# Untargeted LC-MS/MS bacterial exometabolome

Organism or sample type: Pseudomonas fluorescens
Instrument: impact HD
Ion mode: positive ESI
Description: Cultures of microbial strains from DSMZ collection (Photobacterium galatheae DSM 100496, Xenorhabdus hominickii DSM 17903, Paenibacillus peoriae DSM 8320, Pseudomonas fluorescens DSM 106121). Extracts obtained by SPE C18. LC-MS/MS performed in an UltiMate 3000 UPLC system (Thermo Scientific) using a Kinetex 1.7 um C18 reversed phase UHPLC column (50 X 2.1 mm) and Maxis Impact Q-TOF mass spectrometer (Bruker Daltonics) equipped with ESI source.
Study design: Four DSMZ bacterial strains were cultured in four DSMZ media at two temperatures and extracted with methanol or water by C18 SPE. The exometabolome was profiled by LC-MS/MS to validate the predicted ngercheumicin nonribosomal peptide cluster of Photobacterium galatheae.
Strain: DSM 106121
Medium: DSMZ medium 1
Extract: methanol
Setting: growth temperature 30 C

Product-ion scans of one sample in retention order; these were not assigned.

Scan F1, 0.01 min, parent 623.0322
289.927 ... 6;
331.940 ... 8;
351.948 ... 7;
353.940 ... 4;
393.961 ... 16;
413.967 ... 11;
415.962 ... 12;
455.981 ... 14;
457.977 ... 6;
475.988 ... 17;
477.984 ... 32;
478.985 ... 4;
540.003 ... 85;
541.006 ... 8;
558.014 ... 29;
623.032 ... 100

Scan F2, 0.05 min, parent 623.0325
331.940 ... 7;
351.948 ... 4;
393.961 ... 13;
413.968 ... 10;
415.965 ... 9;
455.980 ... 14;
457.976 ... 4;
475.987 ... 17;
477.984 ... 28;
540.003 ... 73;
541.006 ... 9;
558.015 ... 27;
623.033 ... 100

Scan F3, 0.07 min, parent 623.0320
289.925 ... 6;
291.922 ... 4;
331.939 ... 7;
351.947 ... 6;
353.943 ... 4;
393.961 ... 17;
413.969 ... 10;
415.964 ... 10;
455.981 ... 14;
457.979 ... 4;
475.988 ... 17;
477.983 ... 31;
540.003 ... 80;
541.006 ... 8;
558.014 ... 30;
623.032 ... 100

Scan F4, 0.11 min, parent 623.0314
289.925 ... 5;
331.939 ... 9;
351.947 ... 7;
353.943 ... 4;
393.961 ... 13;
413.969 ... 12;
415.964 ... 9;
455.982 ... 14;
457.976 ... 5;
475.988 ... 16;
477.984 ... 29;
540.003 ... 78;
541.005 ... 11;
558.014 ... 26;
623.032 ... 100

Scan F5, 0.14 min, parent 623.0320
289.926 ... 5;
331.939 ... 9;
351.948 ... 6;
353.942 ... 4;
393.961 ... 17;
413.968 ... 13;
415.965 ... 10;
455.981 ... 15;
457.975 ... 5;
475.987 ... 18;
477.984 ... 35;
478.981 ... 4;
540.003 ... 85;
541.005 ... 9;
558.014 ... 30;
623.032 ... 100

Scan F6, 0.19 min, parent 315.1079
98.932 ... 17;
104.991 ... 38;
105.995 ... 4;
116.945 ... 12;
134.960 ... 9;
149.025 ... 100;
150.029 ... 10;
152.972 ... 8;
176.960 ... 6;
194.972 ... 21;
208.938 ... 4;
212.984 ... 8;
292.971 ... 8

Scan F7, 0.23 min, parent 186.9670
84.033 ... 14;
84.992 ... 30;
95.004 ... 4;
102.962 ... 3;
104.950 ... 100;
112.994 ... 16;
113.999 ... 10;
119.982 ... 5;
120.977 ... 4;
137.996 ... 4;
141.067 ... 10;
169.067 ... 20

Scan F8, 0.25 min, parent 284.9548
70.013 ... 22;
83.997 ... 9;
98.016 ... 13;
115.045 ... 12;
118.045 ... 9;
120.927 ... 12;
127.048 ... 29;
129.064 ... 9;
136.037 ... 11;
138.055 ... 13;
139.014 ... 21;
153.032 ... 9;
155.050 ... 14;
181.068 ... 99;
181.103 ... 12;
209.066 ... 100;
209.102 ... 20;
210.069 ... 17;
221.080 ... 12;
226.095 ... 9;
227.081 ... 10;
251.093 ... 13

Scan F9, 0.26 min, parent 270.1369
86.013 ... 4;
98.016 ... 6;
120.041 ... 6;
141.030 ... 22;
165.071 ... 21;
183.084 ... 20;
210.098 ... 12;
211.082 ... 100;
212.085 ... 11;
270.137 ... 16

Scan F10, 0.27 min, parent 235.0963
70.013 ... 5;
82.005 ... 8;
83.012 ... 6;
92.999 ... 4;
110.029 ... 100;
111.033 ... 5;
120.999 ... 4;
149.037 ... 3;
154.039 ... 5;
162.070 ... 13;
166.029 ... 5;
207.099 ... 8;
217.084 ... 9;
235.096 ... 49

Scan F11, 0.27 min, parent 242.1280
84.033 ... 17;
86.013 ... 21;
112.034 ... 6;
113.030 ... 3;
114.014 ... 4;
134.059 ... 8;
139.051 ... 6;
140.034 ... 4;
141.030 ... 100;
142.033 ... 7;
151.089 ... 4;
155.048 ... 15;
157.064 ... 6;
167.051 ... 3;
169.030 ... 5;
170.038 ... 35;
179.088 ... 6;
185.063 ... 20;
197.101 ... 11;
225.100 ... 94;
226.103 ... 12;
242.129 ... 9

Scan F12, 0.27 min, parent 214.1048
70.014 ... 4;
82.017 ... 4;
84.992 ... 23;
98.016 ... 33;
112.994 ... 9;
125.032 ... 8;
127.048 ... 56;
155.048 ... 100;
156.052 ... 8;
214.105 ... 7

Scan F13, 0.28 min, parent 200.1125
70.014 ... 12;
71.010 ... 7;
71.994 ... 4;
84.034 ... 44;
98.931 ... 31;
99.011 ... 100;
110.055 ... 12;
112.035 ... 26;
112.993 ... 17;
113.999 ... 5;
116.946 ... 27;
118.978 ... 5;
127.012 ... 14;
128.020 ... 39;
134.959 ... 18;
136.994 ... 5;
138.055 ... 12;
152.974 ... 8;
155.084 ... 39;
175.088 ... 13;
183.084 ... 76;
200.113 ... 5

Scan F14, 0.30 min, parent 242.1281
70.014 ... 6;
84.033 ... 18;
86.013 ... 22;
110.030 ... 4;
112.035 ... 5;
113.030 ... 4;
114.015 ... 4;
134.059 ... 7;
139.051 ... 4;
141.030 ... 100;
142.033 ... 8;
151.089 ... 4;
155.049 ... 11;
157.064 ... 6;
169.029 ... 6;
170.038 ... 38;
179.089 ... 7;
185.064 ... 12;
197.101 ... 15;
225.100 ... 100;
226.103 ... 13;
242.129 ... 9

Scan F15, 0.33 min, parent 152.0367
64.985 ... 4;
70.014 ... 3;
79.006 ... 6;
80.001 ... 15;
81.008 ... 7;
81.991 ... 3;
84.033 ... 7;
94.020 ... 9;
95.007 ... 4;
105.001 ... 10;
106.022 ... 27;
107.028 ... 5;
109.993 ... 17;
122.019 ... 5;
123.028 ... 6;
124.036 ... 12;
133.015 ... 7;
134.023 ... 100;
135.027 ... 11;
135.052 ... 4;
135.977 ... 4;
150.044 ... 8

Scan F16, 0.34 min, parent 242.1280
70.014 ... 7;
82.017 ... 5;
84.034 ... 20;
86.013 ... 25;
110.030 ... 9;
112.035 ... 4;
114.015 ... 5;
127.048 ... 4;
129.064 ... 5;
134.060 ... 6;
141.030 ... 98;
142.033 ... 6;
155.049 ... 5;
169.030 ... 7;
170.038 ... 38;
171.042 ... 4;
179.089 ... 6;
185.064 ... 4;
197.102 ... 13;
225.100 ... 100;
226.103 ... 12;
242.128 ... 9

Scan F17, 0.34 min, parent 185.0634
67.997 ... 31;
70.014 ... 23;
71.993 ... 13;
72.030 ... 4;
84.033 ... 15;
86.013 ... 100;
87.017 ... 5;
94.020 ... 25;
96.036 ... 4;
98.016 ... 4;
110.030 ... 7;
111.051 ... 15;
112.035 ... 7;
114.014 ... 21;
139.051 ... 22;
140.033 ... 8;
141.065 ... 5;
150.019 ... 4;
157.064 ... 27;
175.088 ... 6;
183.047 ... 5;
185.064 ... 94

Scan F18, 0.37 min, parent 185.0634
67.998 ... 33;
70.014 ... 64;
71.994 ... 19;
82.016 ... 9;
84.033 ... 14;
86.013 ... 98;
94.020 ... 24;
95.999 ... 6;
98.016 ... 13;
110.029 ... 15;
111.049 ... 11;
112.034 ... 12;
114.014 ... 33;
137.035 ... 10;
139.050 ... 26;
154.040 ... 7;
157.064 ... 34;
158.064 ... 7;
167.050 ... 6;
168.036 ... 7;
170.037 ... 6;
185.064 ... 100

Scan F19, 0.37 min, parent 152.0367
70.014 ... 100;
80.001 ... 10;
81.008 ... 12;
82.018 ... 33;
84.993 ... 22;
94.021 ... 17;
98.014 ... 7;
99.048 ... 25;
106.024 ... 43;
107.033 ... 6;
109.034 ... 7;
109.993 ... 18;
110.019 ... 7;
123.029 ... 5;
124.037 ... 13;
127.048 ... 47;
133.013 ... 13;
134.023 ... 88;
134.992 ... 6;
135.027 ... 7;
135.055 ... 8;
150.044 ... 10

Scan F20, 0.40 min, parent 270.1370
70.014 ... 4;
86.013 ... 3;
98.016 ... 5;
110.029 ... 8;
120.041 ... 3;
141.030 ... 22;
165.071 ... 16;
183.084 ... 13;
210.098 ... 7;
211.082 ... 100;
212.086 ... 9;
270.138 ... 14

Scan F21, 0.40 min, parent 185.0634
67.997 ... 18;
70.014 ... 100;
71.995 ... 7;
83.998 ... 6;
84.034 ... 19;
86.013 ... 55;
87.015 ... 6;
94.022 ... 16;
95.020 ... 6;
98.016 ... 16;
110.028 ... 8;
111.048 ... 10;
114.015 ... 16;
116.030 ... 5;
125.032 ... 9;
137.035 ... 6;
139.051 ... 25;
154.043 ... 7;
155.045 ... 5;
157.062 ... 7;
175.090 ... 7;
185.064 ... 48

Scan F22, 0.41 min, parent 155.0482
67.997 ... 2;
70.014 ... 61;
71.018 ... 2;
82.017 ... 41;
83.024 ... 5;
84.992 ... 13;
97.030 ... 2;
98.016 ... 7;
99.047 ... 11;
110.019 ... 3;
114.001 ... 2;
127.048 ... 41;
128.052 ... 2;
138.019 ... 2;
153.033 ... 4;
155.048 ... 100

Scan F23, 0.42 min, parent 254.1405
70.014 ... 4;
98.016 ... 13;
122.057 ... 4;
125.032 ... 25;
166.102 ... 5;
167.087 ... 47;
168.090 ... 4;
194.102 ... 18;
195.086 ... 100;
196.089 ... 10;
254.141 ... 12

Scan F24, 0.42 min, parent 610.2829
70.014 ... 7;
127.049 ... 60;
128.052 ... 5;
155.048 ... 59;
156.050 ... 5;
171.045 ... 10;
189.059 ... 26;
228.074 ... 4;
250.098 ... 8;
268.111 ... 20;
286.122 ... 100;
287.126 ... 14;
297.139 ... 4;
325.136 ... 23;
326.140 ... 4;
343.149 ... 5;
422.196 ... 22;
456.203 ... 28;
457.207 ... 6;
553.259 ... 23;
554.262 ... 8;
610.284 ... 80

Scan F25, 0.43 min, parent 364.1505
70.014 ... 20;
83.997 ... 12;
84.033 ... 6;
86.014 ... 4;
95.016 ... 3;
110.030 ... 61;
111.032 ... 5;
127.049 ... 6;
129.064 ... 9;
155.048 ... 9;
156.044 ... 100;
157.046 ... 5;
181.068 ... 65;
182.072 ... 5;
183.083 ... 6;
191.054 ... 6;
195.050 ... 5;
209.066 ... 16;
221.079 ... 7;
235.096 ... 9;
253.110 ... 8;
364.150 ... 24

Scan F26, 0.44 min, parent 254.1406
70.014 ... 4;
98.016 ... 10;
122.057 ... 3;
125.032 ... 23;
167.087 ... 35;
168.090 ... 4;
194.101 ... 11;
195.086 ... 100;
196.089 ... 10;
254.141 ... 11

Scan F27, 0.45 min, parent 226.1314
70.014 ... 24;
84.033 ... 22;
86.049 ... 4;
98.016 ... 7;
99.048 ... 6;
112.035 ... 10;
125.033 ... 100;
126.037 ... 6;
127.048 ... 9;
129.065 ... 5;
130.049 ... 5;
138.091 ... 6;
147.078 ... 4;
153.032 ... 9;
154.040 ... 64;
155.045 ... 5;
181.105 ... 20;
183.120 ... 5;
209.103 ... 98;
210.106 ... 10;
211.119 ... 9;
226.132 ... 7

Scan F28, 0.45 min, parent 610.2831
70.014 ... 7;
127.048 ... 58;
155.048 ... 63;
156.051 ... 5;
171.046 ... 11;
189.059 ... 28;
250.098 ... 11;
268.110 ... 21;
286.123 ... 100;
287.126 ... 15;
297.139 ... 5;
325.136 ... 23;
343.149 ... 5;
394.199 ... 4;
422.195 ... 23;
423.199 ... 6;
456.203 ... 29;
457.205 ... 7;
553.260 ... 25;
554.263 ... 7;
592.273 ... 4;
610.284 ... 80

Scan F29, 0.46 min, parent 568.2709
70.014 ... 12;
127.048 ... 100;
128.052 ... 8;
147.042 ... 8;
155.048 ... 89;
156.051 ... 8;
171.045 ... 10;
189.059 ... 11;
226.096 ... 7;
244.108 ... 69;
245.110 ... 9;
250.097 ... 10;
268.110 ... 22;
283.124 ... 6;
286.123 ... 23;
301.134 ... 13;
325.137 ... 14;
414.190 ... 49;
415.192 ... 13;
511.248 ... 33;
512.251 ... 10;
568.272 ... 73

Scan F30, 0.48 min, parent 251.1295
70.014 ... 3;
82.005 ... 7;
83.012 ... 5;
86.049 ... 5;
92.999 ... 5;
95.015 ... 5;
98.016 ... 8;
110.030 ... 100;
111.032 ... 6;
125.032 ... 19;
166.030 ... 9;
167.087 ... 24;
178.104 ... 32;
179.108 ... 3;
190.106 ... 3;
194.101 ... 5;
195.086 ... 85;
223.132 ... 10;
234.102 ... 5;
251.130 ... 24

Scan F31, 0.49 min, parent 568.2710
70.014 ... 12;
127.048 ... 100;
128.052 ... 7;
147.042 ... 7;
155.048 ... 94;
156.051 ... 9;
171.046 ... 11;
189.059 ... 15;
226.095 ... 7;
244.108 ... 67;
245.110 ... 9;
250.098 ... 9;
268.111 ... 23;
286.123 ... 27;
301.135 ... 12;
325.137 ... 15;
414.191 ... 50;
415.194 ... 11;
493.236 ... 7;
511.248 ... 32;
512.250 ... 8;
568.272 ... 77

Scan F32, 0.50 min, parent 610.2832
70.014 ... 8;
127.048 ... 56;
128.051 ... 5;
155.048 ... 59;
156.052 ... 5;
171.046 ... 11;
189.059 ... 28;
250.098 ... 11;
268.111 ... 20;
286.123 ... 100;
287.126 ... 13;
297.139 ... 4;
325.137 ... 22;
343.148 ... 5;
394.200 ... 4;
422.196 ... 21;
423.199 ... 6;
456.203 ... 25;
457.206 ... 7;
553.259 ... 23;
554.262 ... 6;
610.284 ... 86

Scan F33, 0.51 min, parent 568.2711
70.014 ... 14;
127.048 ... 97;
128.052 ... 9;
147.042 ... 7;
155.048 ... 100;
156.051 ... 10;
171.046 ... 9;
189.059 ... 17;
226.095 ... 8;
244.108 ... 64;
245.111 ... 8;
250.099 ... 9;
268.110 ... 23;
286.123 ... 36;
301.134 ... 12;
325.136 ... 16;
414.190 ... 51;
415.192 ... 11;
493.236 ... 9;
511.248 ... 37;
512.251 ... 10;
568.272 ... 84

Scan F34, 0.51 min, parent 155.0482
70.014 ... 52;
70.908 ... 3;
72.886 ... 12;
78.973 ... 5;
82.017 ... 41;
83.019 ... 3;
84.992 ... 15;
90.901 ... 7;
97.032 ... 3;
98.018 ... 4;
99.020 ... 2;
99.047 ... 8;
100.898 ... 4;
108.917 ... 7;
110.020 ... 4;
114.000 ... 5;
127.049 ... 27;
132.921 ... 5;
138.017 ... 3;
150.935 ... 12;
153.031 ... 5;
155.048 ... 100

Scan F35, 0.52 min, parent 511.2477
70.014 ... 15;
127.048 ... 100;
128.051 ... 8;
155.048 ... 89;
156.050 ... 11;
171.046 ... 9;
187.079 ... 49;
188.082 ... 5;
226.096 ... 4;
228.075 ... 5;
244.107 ... 17;
250.098 ... 9;
268.111 ... 18;
286.122 ... 4;
297.139 ... 4;
325.137 ... 19;
357.165 ... 39;
358.167 ... 8;
454.223 ... 23;
455.227 ... 7;
493.237 ... 4;
511.249 ... 44

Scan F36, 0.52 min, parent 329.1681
70.014 ... 26;
110.029 ... 4;
127.048 ... 100;
128.051 ... 6;
155.048 ... 69;
156.051 ... 6;
169.103 ... 18;
175.079 ... 4;
197.102 ... 5;
226.132 ... 3;
272.142 ... 6

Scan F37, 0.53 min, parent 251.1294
82.004 ... 6;
83.012 ... 6;
86.049 ... 4;
92.999 ... 5;
95.015 ... 5;
98.016 ... 6;
110.030 ... 100;
111.032 ... 5;
125.032 ... 12;
166.029 ... 8;
167.086 ... 22;
178.104 ... 28;
179.108 ... 3;
194.101 ... 5;
195.086 ... 65;
223.132 ... 7;
234.101 ... 4;
251.130 ... 21

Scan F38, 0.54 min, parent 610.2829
70.014 ... 8;
127.048 ... 59;
128.052 ... 5;
155.048 ... 65;
156.051 ... 6;
171.046 ... 11;
189.059 ... 28;
228.075 ... 4;
250.098 ... 11;
268.110 ... 21;
286.122 ... 100;
287.126 ... 15;
325.137 ... 23;
343.149 ... 4;
422.196 ... 23;
423.200 ... 5;
456.203 ... 30;
457.205 ... 6;
553.260 ... 27;
554.263 ... 8;
592.272 ... 5;
610.285 ... 90

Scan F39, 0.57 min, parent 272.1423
70.014 ... 100;
71.017 ... 8;
84.033 ... 10;
86.050 ... 5;
110.030 ... 14;
112.046 ... 3;
120.041 ... 4;
127.048 ... 95;
128.034 ... 7;
128.052 ... 6;
129.065 ... 8;
136.038 ... 4;
141.031 ... 4;
155.049 ... 26;
156.047 ... 5;
169.102 ... 5;
173.063 ... 4;
175.089 ... 9;
211.082 ... 24;
215.115 ... 69;
216.118 ... 5;
255.117 ... 5

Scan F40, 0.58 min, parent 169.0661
67.997 ... 4;
70.014 ... 100;
71.017 ... 5;
71.994 ... 21;
81.008 ... 3;
96.036 ... 39;
98.016 ... 37;
121.046 ... 6;
124.037 ... 19;
125.069 ... 4;
134.023 ... 48;
139.050 ... 3;
141.067 ... 18;
152.038 ... 20;
154.040 ... 7;
167.050 ... 5;
169.066 ... 96

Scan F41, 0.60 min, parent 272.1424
70.014 ... 95;
84.033 ... 17;
86.049 ... 11;
110.030 ... 23;
110.055 ... 5;
112.046 ... 7;
127.048 ... 100;
128.032 ... 7;
128.049 ... 5;
129.064 ... 13;
130.057 ... 5;
140.037 ... 5;
141.029 ... 6;
155.048 ... 35;
165.071 ... 7;
169.103 ... 8;
175.089 ... 17;
178.016 ... 5;
211.083 ... 26;
212.086 ... 5;
215.114 ... 52;
216.117 ... 7

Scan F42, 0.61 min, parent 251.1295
70.014 ... 3;
82.005 ... 6;
83.012 ... 6;
84.033 ... 3;
86.049 ... 5;
92.999 ... 5;
95.016 ... 5;
98.016 ... 7;
110.030 ... 100;
111.032 ... 4;
125.032 ... 15;
166.030 ... 8;
167.086 ... 21;
178.105 ... 24;
194.102 ... 3;
195.085 ... 70;
223.132 ... 8;
234.101 ... 4;
251.129 ... 19

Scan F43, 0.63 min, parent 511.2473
70.014 ... 15;
86.013 ... 3;
127.048 ... 100;
128.052 ... 8;
143.047 ... 4;
155.048 ... 81;
156.052 ... 7;
171.046 ... 7;
187.079 ... 50;
188.083 ... 5;
228.075 ... 4;
244.108 ... 13;
250.098 ... 8;
268.110 ... 18;
325.137 ... 18;
326.140 ... 3;
357.165 ... 35;
358.168 ... 7;
454.224 ... 24;
455.227 ... 6;
493.236 ... 4;
511.249 ... 33

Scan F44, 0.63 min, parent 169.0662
70.014 ... 100;
71.017 ... 4;
71.994 ... 25;
96.036 ... 26;
98.016 ... 33;
124.037 ... 6;
134.023 ... 18;
141.066 ... 14;
152.037 ... 13;
154.040 ... 9;
167.052 ... 8;
169.066 ... 61

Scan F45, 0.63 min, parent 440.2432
70.014 ... 12;
127.049 ... 3;
130.012 ... 10;
147.042 ... 43;
169.103 ... 21;
197.102 ... 5;
227.080 ... 9;
244.108 ... 100;
245.111 ... 12

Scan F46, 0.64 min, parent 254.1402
70.014 ... 4;
98.016 ... 12;
110.029 ... 6;
125.032 ... 20;
127.048 ... 4;
167.087 ... 27;
168.091 ... 3;
169.103 ... 9;
194.102 ... 5;
195.086 ... 100;
196.089 ... 11;
197.102 ... 11;
254.141 ... 10

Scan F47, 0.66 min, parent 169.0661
70.014 ... 100;
71.016 ... 3;
71.994 ... 26;
81.009 ... 5;
96.036 ... 29;
98.015 ... 48;
99.013 ... 5;
106.022 ... 5;
113.067 ... 8;
124.038 ... 7;
125.069 ... 3;
134.023 ... 40;
139.049 ... 5;
141.066 ... 20;
152.038 ... 14;
154.040 ... 14;
167.053 ... 7;
169.066 ... 97

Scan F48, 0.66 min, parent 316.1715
70.014 ... 37;
74.010 ... 6;
84.033 ... 9;
86.049 ... 10;
110.029 ... 9;
115.046 ... 5;
127.048 ... 7;
129.065 ... 12;
136.039 ... 6;
139.050 ... 14;
143.082 ... 6;
149.025 ... 14;
153.069 ... 10;
167.051 ... 11;
169.103 ... 6;
171.082 ... 17;
197.077 ... 10;
199.082 ... 5;
203.076 ... 8;
209.068 ... 8;
215.114 ... 100;
216.117 ... 8

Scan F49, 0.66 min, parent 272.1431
70.014 ... 100;
84.033 ... 19;
86.013 ... 15;
86.049 ... 17;
110.029 ... 34;
110.055 ... 9;
115.046 ... 9;
116.031 ... 14;
120.041 ... 8;
127.048 ... 77;
128.032 ... 8;
129.065 ... 19;
130.057 ... 8;
139.048 ... 10;
143.047 ... 12;
155.050 ... 23;
156.047 ... 13;
158.060 ... 8;
165.071 ... 8;
175.089 ... 18;
211.084 ... 19;
215.115 ... 48

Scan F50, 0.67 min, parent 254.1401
70.013 ... 6;
98.016 ... 12;
110.030 ... 9;
125.032 ... 22;
127.049 ... 3;
152.073 ... 3;
154.040 ... 3;
167.086 ... 30;
168.089 ... 4;
169.103 ... 13;
194.102 ... 5;
195.086 ... 100;
196.089 ... 11;
197.101 ... 16;
254.141 ... 10

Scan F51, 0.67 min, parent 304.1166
70.014 ... 80;
84.033 ... 36;
86.013 ... 19;
86.049 ... 21;
110.030 ... 100;
116.030 ... 16;
127.049 ... 77;
129.064 ... 45;
136.026 ... 39;
143.047 ... 15;
147.078 ... 13;
152.024 ... 31;
155.049 ... 40;
156.045 ... 14;
166.030 ... 16;
171.047 ... 12;
189.060 ... 12;
227.090 ... 12;
235.096 ... 15;
247.089 ... 30;
261.085 ... 18;
275.085 ... 10

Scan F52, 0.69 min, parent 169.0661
70.014 ... 100;
71.020 ... 9;
71.993 ... 29;
84.032 ... 4;
96.036 ... 29;
98.015 ... 54;
99.019 ... 4;
109.037 ... 7;
113.068 ... 9;
121.039 ... 4;
123.027 ... 4;
124.006 ... 4;
124.038 ... 12;
134.024 ... 46;
139.049 ... 5;
141.067 ... 12;
142.069 ... 5;
152.037 ... 15;
153.035 ... 4;
154.039 ... 8;
167.054 ... 5;
169.067 ... 96

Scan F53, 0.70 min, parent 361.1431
70.014 ... 29;
83.997 ... 4;
84.034 ... 9;
86.013 ... 26;
86.050 ... 15;
104.011 ... 5;
110.030 ... 16;
127.048 ... 100;
128.051 ... 7;
129.065 ... 11;
143.082 ... 13;
153.069 ... 12;
155.049 ... 59;
156.050 ... 4;
159.043 ... 4;
169.067 ... 3;
189.059 ... 48;
190.061 ... 5;
201.080 ... 13;
207.055 ... 6;
229.081 ... 4;
304.116 ... 8

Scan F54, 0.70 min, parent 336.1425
70.014 ... 8;
84.033 ... 6;
86.013 ... 37;
103.012 ... 3;
110.029 ... 8;
120.041 ... 58;
121.044 ... 4;
127.048 ... 9;
129.065 ... 5;
136.040 ... 4;
155.047 ... 4;
169.067 ... 20;
189.059 ... 100;
190.062 ... 8

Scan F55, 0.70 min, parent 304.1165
70.014 ... 53;
84.034 ... 32;
86.013 ... 14;
86.050 ... 16;
110.030 ... 93;
116.030 ... 20;
127.049 ... 100;
129.065 ... 62;
136.026 ... 31;
147.079 ... 13;
152.023 ... 40;
155.048 ... 41;
156.044 ... 18;
166.029 ... 22;
189.059 ... 16;
223.132 ... 14;
226.095 ... 11;
235.098 ... 17;
247.090 ... 45;
251.130 ... 20;
261.085 ... 13;
275.086 ... 16

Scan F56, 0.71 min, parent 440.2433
70.014 ... 15;
127.048 ... 4;
130.012 ... 14;
147.042 ... 48;
148.045 ... 4;
155.048 ... 5;
169.103 ... 24;
189.059 ... 4;
197.102 ... 6;
227.080 ... 9;
244.108 ... 100;
245.111 ... 14

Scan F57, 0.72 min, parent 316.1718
70.014 ... 40;
84.034 ... 11;
86.012 ... 6;
86.050 ... 12;
104.990 ... 6;
110.029 ... 8;
127.048 ... 7;
129.064 ... 12;
136.039 ... 6;
139.052 ... 9;
143.084 ... 6;
149.025 ... 13;
153.069 ... 10;
155.049 ... 7;
169.102 ... 6;
171.082 ... 19;
197.077 ... 6;
199.083 ... 7;
203.077 ... 15;
209.066 ... 6;
215.114 ... 100;
216.118 ... 10

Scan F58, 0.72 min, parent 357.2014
70.014 ... 26;
83.997 ... 8;
84.034 ... 13;
86.013 ... 17;
86.050 ... 19;
110.030 ... 8;
127.049 ... 14;
129.064 ... 23;
130.013 ... 30;
130.050 ... 7;
141.067 ... 19;
143.083 ... 15;
147.042 ... 77;
155.049 ... 6;
169.067 ... 7;
183.121 ... 9;
189.060 ... 44;
211.083 ... 10;
227.079 ... 13;
244.108 ... 100;
245.110 ... 11;
357.201 ... 8

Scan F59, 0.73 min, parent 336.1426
70.014 ... 9;
84.034 ... 6;
86.013 ... 41;
103.012 ... 4;
110.030 ... 7;
120.041 ... 63;
121.045 ... 5;
127.048 ... 8;
129.064 ... 5;
143.046 ... 3;
155.049 ... 4;
169.067 ... 6;
189.059 ... 100;
190.063 ... 7

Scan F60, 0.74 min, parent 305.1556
70.014 ... 38;
84.034 ... 42;
86.049 ... 19;
110.030 ... 100;
116.031 ... 35;
127.048 ... 83;
129.064 ... 77;
136.025 ... 48;
147.078 ... 17;
152.023 ... 71;
155.049 ... 32;
156.044 ... 23;
166.029 ... 32;
175.089 ... 14;
176.089 ... 15;
195.086 ... 14;
223.131 ... 17;
227.090 ... 12;
234.101 ... 15;
235.098 ... 18;
247.090 ... 36;
251.129 ... 27
